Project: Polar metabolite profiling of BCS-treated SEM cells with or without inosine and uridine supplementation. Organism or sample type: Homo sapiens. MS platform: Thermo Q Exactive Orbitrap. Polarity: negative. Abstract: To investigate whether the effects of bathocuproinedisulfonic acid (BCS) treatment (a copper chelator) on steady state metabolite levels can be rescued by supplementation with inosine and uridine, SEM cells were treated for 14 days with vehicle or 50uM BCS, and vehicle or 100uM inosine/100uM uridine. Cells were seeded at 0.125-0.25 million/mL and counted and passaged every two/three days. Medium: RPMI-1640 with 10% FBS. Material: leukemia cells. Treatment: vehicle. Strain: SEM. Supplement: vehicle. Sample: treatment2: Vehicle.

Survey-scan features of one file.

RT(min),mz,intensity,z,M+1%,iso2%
0.35,236.998,1.6e4,-,-,-
0.37,125.902,5.2e4,-,-,-
0.39,292.891,2.6e4,-,-,-
0.41,394.986,2.0e4,-,-,-
0.41,156.956,1.5e4,-,-,-
0.41,279.907,1.5e4,-,-,-
0.43,125.901,4.8e4,-,-,-
0.43,297.883,1.9e4,-,-,-
0.43,155.948,1.7e4,-,-,-
0.45,174.042,2.4e4,-,-,-
0.45,269.101,2.2e4,-,-,-
0.45,328.184,1.7e4,-,-,-
0.47,138.943,1.7e4,-,-,-
0.49,134.037,2.5e4,-,-,-
0.49,150.068,1.9e4,-,-,-
0.49,142.016,1.6e4,-,-,-
0.49,206.047,1.5e4,-,-,-
0.51,92.025,1.9e4,-,-,-
0.53,302.928,1.7e4,-,-,-
0.53,266.151,1.7e4,-,-,-
0.53,211.135,1.5e4,-,-,-
0.55,125.901,3.9e4,-,-,-
0.55,130.994,1.6e4,-,-,-
0.55,139.995,1.6e4,-,-,-
0.57,227.129,1.9e4,-,-,-
0.57,155.109,1.6e4,-,-,-
0.61,394.992,2.3e4,-,-,-
0.61,126.094,1.8e4,-,-,-
0.63,141.093,2.0e4,-,-,-
0.63,99.045,1.6e4,-,-,-
0.63,456.939,1.5e4,-,-,-
0.65,285.270,1.9e4,-,-,-
0.65,279.163,1.7e4,-,-,-
0.71,215.013,1.7e4,-,-,-
0.71,308.296,1.6e4,-,-,-
0.71,227.093,1.6e4,-,-,-
0.71,699.481,1.5e4,-,-,-
0.73,199.008,1.9e4,-,-,-
0.75,103.040,1.9e4,-,-,-
0.75,213.114,1.9e4,-,-,-
0.75,124.005,1.8e4,-,-,-
0.75,133.067,1.7e4,-,-,-
0.77,150.068,2.0e4,-,-,-
0.77,134.037,1.9e4,-,-,-
0.77,122.037,1.8e4,-,-,-
0.77,224.166,1.7e4,-,-,-
0.79,125.901,3.0e4,-,-,-
0.83,171.989,1.8e4,-,-,-
0.83,402.887,1.8e4,-,-,-
0.85,398.873,1.6e4,-,-,-
0.87,124.005,2.5e4,-,-,-
0.87,103.015,1.9e4,-,-,-
0.89,288.975,1.9e4,-,-,-
0.89,471.118,1.6e4,-,-,-
0.89,337.205,1.5e4,-,-,-
0.89,206.047,1.5e4,-,-,-
0.91,742.541,1.7e4,-,-,-
0.91,200.003,1.6e4,-,-,-
0.93,183.000,2.0e4,-,-,-
0.93,144.977,1.8e4,-,-,-
0.93,94.956,1.7e4,-,-,-
0.93,136.005,1.5e4,-,-,-
0.93,139.995,1.5e4,-,-,-
0.95,170.998,2.3e4,-,-,-
0.95,311.150,1.6e4,-,-,-
0.95,216.993,1.6e4,-,-,-
0.97,136.053,2.2e4,-,-,-
0.97,405.286,2.1e4,-,-,-
0.97,121.053,2.0e4,-,-,-
0.97,148.035,1.9e4,-,-,-
0.97,336.869,1.8e4,-,-,-
0.97,126.032,1.5e4,-,-,-
0.99,227.129,2.5e4,-,-,-
0.99,314.168,2.0e4,-,-,-
0.99,100.946,1.9e4,-,-,-
1.01,338.972,2.5e4,-,-,-
1.03,530.465,2.9e4,-,-,-
1.03,94.984,2.5e4,-,-,-
1.03,894.947,1.6e4,-,-,-
1.05,319.899,2.4e4,-,-,-
1.05,279.163,2.1e4,-,-,-
1.05,184.962,1.7e4,-,-,-
1.07,213.223,2.0e4,-,-,-
1.09,238.128,2.2e4,-,-,-
1.09,270.134,1.9e4,-,-,-
1.09,105.937,1.9e4,-,-,-
1.09,243.124,1.8e4,-,-,-
1.09,299.186,1.8e4,-,-,-
1.09,294.982,1.5e4,-,-,-
1.09,154.052,1.5e4,-,-,-
1.11,232.925,3.0e5,-,-,-
1.11,430.973,2.3e4,-,-,-
1.11,332.174,2.0e4,-,-,-
1.11,251.096,1.9e4,-,-,-
1.11,114.938,1.9e4,-,-,-
1.11,130.994,1.8e4,-,-,-
1.11,155.109,1.7e4,-,-,-
1.11,486.135,1.7e4,-,-,-
1.11,498.198,1.5e4,-,-,-
1.13,165.032,1.7e4,-,-,-
1.13,211.135,1.7e4,-,-,-
1.15,529.462,7.2e4,-,-,-
1.15,199.008,2.6e4,-,-,-
1.15,309.101,2.2e4,-,-,-
1.15,164.985,1.9e4,-,-,-
1.15,288.950,1.7e4,-,-,-
1.17,124.005,2.4e4,-,-,-
1.17,325.165,2.1e4,-,-,-
1.17,238.109,2.1e4,-,-,-
1.17,382.965,1.9e4,-,-,-
1.17,299.202,1.9e4,-,-,-
1.17,225.150,1.9e4,-,-,-
1.17,213.114,1.8e4,-,-,-
1.19,199.098,3.1e4,-,-,-
1.19,125.901,2.7e4,-,-,-
1.19,144.031,1.9e4,-,-,-
1.19,325.168,1.5e4,-,-,-
1.23,186.114,3.5e4,-,-,-
1.23,170.083,2.2e4,-,-,-
1.23,471.118,1.6e4,-,-,-
1.25,171.989,1.7e4,-,-,-
1.27,396.970,7.5e4,-,-,-
1.27,458.909,3.5e4,-,-,-
1.27,394.986,2.6e4,-,-,-
1.27,211.098,2.6e4,-,-,-
1.29,215.129,2.5e4,-,-,-
1.29,273.976,2.1e4,-,-,-
1.29,103.015,2.0e4,-,-,-
1.29,277.181,1.8e4,-,-,-
1.29,462.854,1.8e4,-,-,-
1.29,235.134,1.6e4,-,-,-
1.31,219.940,1.7e4,-,-,-
1.33,238.109,1.7e4,-,-,-
1.33,142.016,1.6e4,-,-,-
1.35,243.160,2.0e4,-,-,-
1.35,279.162,1.8e4,-,-,-
1.35,279.906,1.6e4,-,-,-
1.39,106.042,1.7e5,-,-,-
1.39,132.058,4.5e4,-,-,-
1.39,111.058,2.5e4,-,-,-
1.39,125.901,2.0e4,-,-,-
1.41,121.053,2.2e4,-,-,-
1.41,253.145,2.1e4,-,-,-
1.41,141.093,2.0e4,-,-,-
1.43,295.137,3.0e4,-,-,-
1.43,243.124,1.6e4,-,-,-
1.43,372.957,1.5e4,-,-,-
1.45,336.869,1.7e4,-,-,-
1.45,210.932,1.6e4,-,-,-
1.47,83.025,7.1e4,-,-,-
1.47,148.053,4.0e4,-,-,-
1.47,110.037,2.3e4,-,-,-
1.47,213.223,2.0e4,-,-,-
1.47,170.029,1.9e4,-,-,-
1.47,95.005,1.6e4,-,-,-
1.47,292.192,1.6e4,-,-,-
1.49,850.613,2.7e4,-,-,-
1.49,872.605,2.0e4,-,-,-
1.49,309.916,1.6e4,-,-,-
1.51,126.906,2.6e4,-,-,-
1.51,167.059,2.3e4,-,-,-
1.51,362.993,1.8e4,-,-,-
1.51,294.982,1.6e4,-,-,-
1.51,199.955,1.6e4,-,-,-
1.53,260.918,2.3e4,-,-,-
1.53,299.913,2.2e4,-,-,-
1.53,147.021,2.1e4,-,-,-
1.53,146.047,1.9e4,-,-,-
1.55,173.047,3.2e4,-,-,-
1.55,288.975,2.8e4,-,-,-
1.55,125.062,1.6e4,-,-,-
1.55,395.000,1.5e4,-,-,-
1.57,129.021,3.1e5,-,-,-
1.57,124.042,1.9e4,-,-,-
1.57,256.156,1.8e4,-,-,-
1.57,180.031,1.7e4,-,-,-
1.57,148.034,1.6e4,-,-,-
1.57,196.026,1.6e4,-,-,-
1.59,314.168,1.9e4,-,-,-
1.59,227.022,1.5e4,-,-,-
1.59,417.950,1.5e4,-,-,-
1.61,94.984,2.7e4,-,-,-
1.61,353.200,2.3e4,-,-,-
1.61,270.207,2.2e4,-,-,-
1.61,242.961,2.1e4,-,-,-
1.61,299.186,1.9e4,-,-,-
1.61,235.134,1.5e4,-,-,-
1.61,94.956,1.5e4,-,-,-
1.63,201.078,2.1e4,-,-,-
1.63,440.872,2.0e4,-,-,-
1.63,168.051,1.9e4,-,-,-
1.63,200.003,1.8e4,-,-,-
1.63,153.093,1.6e4,-,-,-
1.66,790.940,5.1e4,-,-,-
1.66,139.977,2.2e4,-,-,-
1.66,517.210,2.0e4,-,-,-
1.66,130.994,1.9e4,-,-,-
1.66,402.887,1.9e4,-,-,-
1.68,394.986,2.8e4,-,-,-
1.68,144.977,1.9e4,-,-,-
1.68,215.093,1.8e4,-,-,-
1.70,396.970,7.5e4,-,-,-
1.70,213.150,3.1e4,-,-,-
1.70,211.146,2.2e4,-,-,-
1.70,456.939,1.8e4,-,-,-
1.72,127.041,1.6e4,-,-,-
1.76,707.144,9.9e4,1,46,-
1.76,115.008,2.3e4,-,-,-
1.78,98.509,5.7e4,-,-,-
1.78,86.000,3.3e4,-,-,-
1.79,912.573,1.1e5,-,-,-
1.79,596.962,9.2e4,-,-,-
1.79,228.161,7.1e4,-,-,-
1.79,881.523,6.2e4,-,-,-
1.81,867.520,1.4e5,-,-,-
1.81,285.207,1.0e5,-,-,-
1.83,883.539,1.0e6,1,54,-
1.83,183.013,1.9e5,-,-,-
1.83,122.992,1.8e5,-,-,-
1.83,818.972,1.5e5,-,-,-
1.83,327.190,1.1e5,-,-,-
1.83,221.082,1.0e5,-,-,-
1.85,654.304,9.3e5,-,-,-
1.85,484.305,4.5e5,-,-,-
1.85,913.583,3.2e5,-,-,-
1.85,284.259,2.8e5,-,-,-
1.85,666.061,2.4e5,-,-,-
1.85,865.507,2.3e5,-,-,-
1.85,312.291,2.2e5,-,-,-
1.85,98.398,1.9e5,-,-,-
1.87,834.531,6.3e5,-,-,-
1.87,870.590,5.8e5,-,-,-
1.87,764.528,5.3e5,-,-,-
1.87,327.180,3.0e5,-,-,-
1.87,737.177,3.0e5,-,-,-
1.87,862.558,2.8e5,-,-,-
1.87,811.535,2.7e5,-,-,-
1.87,321.211,2.3e5,-,-,-
1.89,750.549,7.2e5,-,-,-
1.89,842.560,5.1e5,-,-,-
1.89,775.553,4.1e5,-,-,-
1.91,281.248,1.3e6,-,-,-
1.91,269.248,9.4e5,-,-,-
1.91,836.549,8.0e5,1,54,-
1.91,703.170,7.0e5,-,-,-
1.91,422.765,6.0e5,-,-,-
1.91,108.004,5.9e5,-,-,-
1.91,835.536,5.5e5,-,-,-
1.91,760.518,4.9e5,-,-,-
1.91,764.210,3.8e5,-,-,-
1.91,416.947,3.5e5,-,-,-
1.93,241.218,1.2e6,-,-,-
1.93,94.225,1.1e6,-,-,-
1.93,792.543,1.1e6,-,-,-
1.93,764.567,5.2e5,-,-,-
1.95,818.558,7.1e5,-,-,-
1.95,309.174,6.8e5,-,-,-
1.95,786.533,6.8e5,-,-,-
1.95,810.532,6.6e5,-,-,-
1.97,277.974,5.3e5,-,-,-
1.99,290.990,1.4e6,-,-,-
1.99,763.208,9.4e5,-,-,-
1.99,379.046,8.9e5,-,-,-
1.99,307.158,6.5e5,-,-,-
1.99,485.992,5.6e5,-,-,-
2.01,409.984,1.6e6,-,-,-
2.01,382.998,1.6e6,-,-,-
2.01,228.023,1.5e6,-,-,-
2.01,365.991,1.2e6,-,-,-
2.01,848.606,1.1e6,-,-,-
2.01,108.004,1.0e6,-,-,-
2.01,135.987,9.9e5,-,-,-
2.01,122.992,9.5e5,-,-,-
2.01,154.998,8.8e5,-,-,-
2.01,266.032,8.7e5,-,-,-
2.01,847.595,8.4e5,-,-,-
2.01,506.977,8.1e5,-,-,-
2.01,736.177,8.0e5,-,-,-
2.01,271.228,7.5e5,-,-,-
2.01,181.017,5.9e5,-,-,-
2.01,94.995,5.8e5,-,-,-
2.01,269.212,5.7e5,-,-,-
2.01,154.963,5.3e5,-,-,-
2.01,225.929,4.9e5,-,-,-
2.02,251.096,1.3e6,-,-,-
2.02,279.163,1.1e6,-,-,-
2.02,229.986,9.0e5,-,-,-
2.02,863.569,8.9e5,-,-,-
2.02,289.024,8.8e5,-,-,-
2.02,334.001,8.4e5,-,-,-
2.02,288.015,6.2e5,-,-,-
2.02,742.542,6.0e5,-,-,-
2.04,426.987,1.6e6,-,-,-
2.04,766.544,1.5e6,1,70,-
2.04,878.976,1.3e6,1,56,-
2.04,179.018,1.2e6,-,-,-
2.04,248.582,1.2e6,-,-,-
2.04,721.158,1.0e6,-,-,-
2.04,182.029,5.1e5,-,-,-
2.04,888.571,4.9e5,-,-,-
2.04,107.992,4.6e5,-,-,-
2.06,105.752,1.7e6,-,-,-
2.06,318.998,1.6e6,-,-,-
2.06,547.962,1.2e6,-,-,-
2.06,689.154,1.2e6,-,-,-
2.06,366.983,9.9e5,-,-,-
2.06,230.995,6.7e5,-,-,-
2.06,363.978,6.1e5,-,-,-
2.06,227.017,5.9e5,-,-,-
2.06,241.574,5.8e5,-,-,-
2.06,834.987,5.7e5,-,-,-
2.06,106.996,5.7e5,-,-,-
2.06,868.985,5.6e5,-,-,-
2.06,94.335,5.5e5,-,-,-
2.06,321.002,5.4e5,-,-,-
2.06,748.531,5.4e5,-,-,-
2.06,164.019,4.8e5,-,-,-
2.08,124.000,1.6e6,-,-,-
2.08,210.041,1.5e6,-,-,-
2.08,257.989,1.5e6,-,-,-
2.08,94.753,1.5e6,-,-,-
2.08,185.970,1.2e6,-,-,-
2.08,154.985,1.0e6,-,-,-
2.08,309.985,1.0e6,-,-,-
2.08,122.992,1.0e6,-,-,-
2.08,150.016,9.6e5,-,-,-
2.08,241.073,7.8e5,-,-,-
2.08,849.610,6.7e5,-,-,-
2.08,747.520,6.1e5,-,-,-
2.08,185.156,4.9e5,-,-,-
2.08,227.998,4.3e5,-,-,-
2.10,312.172,1.0e6,-,-,-
2.10,353.974,9.2e5,-,-,-
2.10,153.947,3.6e5,-,-,-
2.12,423.221,1.2e6,-,-,-
2.12,225.011,6.8e5,-,-,-
2.12,153.990,5.8e5,-,-,-
2.14,171.140,1.6e6,-,-,-
2.14,153.992,1.4e6,-,-,-
2.14,448.306,1.2e6,-,-,-
2.14,205.160,7.5e5,-,-,-
2.14,261.996,5.8e5,-,-,-
2.14,94.336,5.8e5,-,-,-
2.14,197.982,4.2e5,-,-,-
2.16,846.591,1.5e6,-,-,-
2.16,410.977,1.2e6,-,-,-
2.16,833.990,9.8e5,-,-,-
2.16,316.010,7.2e5,-,-,-
2.16,201.114,4.2e5,-,-,-
2.18,350.013,1.5e6,-,-,-
2.18,365.992,1.1e6,-,-,-
2.18,378.814,9.6e5,-,-,-
2.18,76.970,4.4e5,-,-,-
2.18,348.037,4.1e5,-,-,-
2.20,289.102,9.5e5,-,-,-
2.20,110.992,4.2e5,-,-,-
2.22,143.109,1.4e6,-,-,-
2.22,378.806,7.6e5,-,-,-
2.22,221.082,6.9e5,-,-,-
2.22,793.547,6.4e5,-,-,-
2.22,742.541,4.6e5,-,-,-
2.22,340.203,4.3e5,-,-,-
2.22,271.228,4.2e5,-,-,-
2.23,514.284,7.1e5,-,-,-
2.23,108.004,7.0e5,-,-,-
2.23,767.546,5.9e5,-,-,-
2.23,254.698,4.9e5,-,-,-
2.23,275.008,4.8e5,-,-,-
2.23,257.239,3.8e5,-,-,-
2.23,673.369,3.0e5,-,-,-
2.25,423.034,1.6e6,-,-,-
2.25,763.564,7.6e5,-,-,-
2.25,154.998,5.5e5,-,-,-
2.25,187.135,4.0e5,-,-,-
2.25,225.006,3.7e5,-,-,-
2.25,226.109,3.3e5,-,-,-
2.25,213.187,3.3e5,-,-,-
2.27,129.093,1.1e6,-,-,-
2.27,171.104,1.1e6,-,-,-
2.27,822.581,4.8e5,-,-,-
2.27,844.574,3.4e5,-,-,-
2.27,128.037,3.2e5,-,-,-
2.27,244.017,3.0e5,-,-,-
2.29,423.043,6.1e5,-,-,-
2.29,883.538,4.2e5,-,-,-
2.29,81.046,4.0e5,-,-,-
2.29,213.150,4.0e5,-,-,-
2.29,236.097,3.7e5,-,-,-
2.29,860.615,3.5e5,-,-,-
2.29,225.928,3.4e5,-,-,-
2.31,212.076,1.5e6,-,-,-
2.31,378.959,4.6e5,-,-,-
2.31,165.042,3.1e5,-,-,-
2.31,209.010,3.1e5,-,-,-
2.31,585.313,2.7e5,-,-,-
2.33,115.078,1.3e6,-,-,-
2.33,241.145,9.2e5,-,-,-
2.33,438.991,6.5e5,-,-,-
2.33,173.119,6.3e5,-,-,-
2.33,226.182,6.2e5,-,-,-
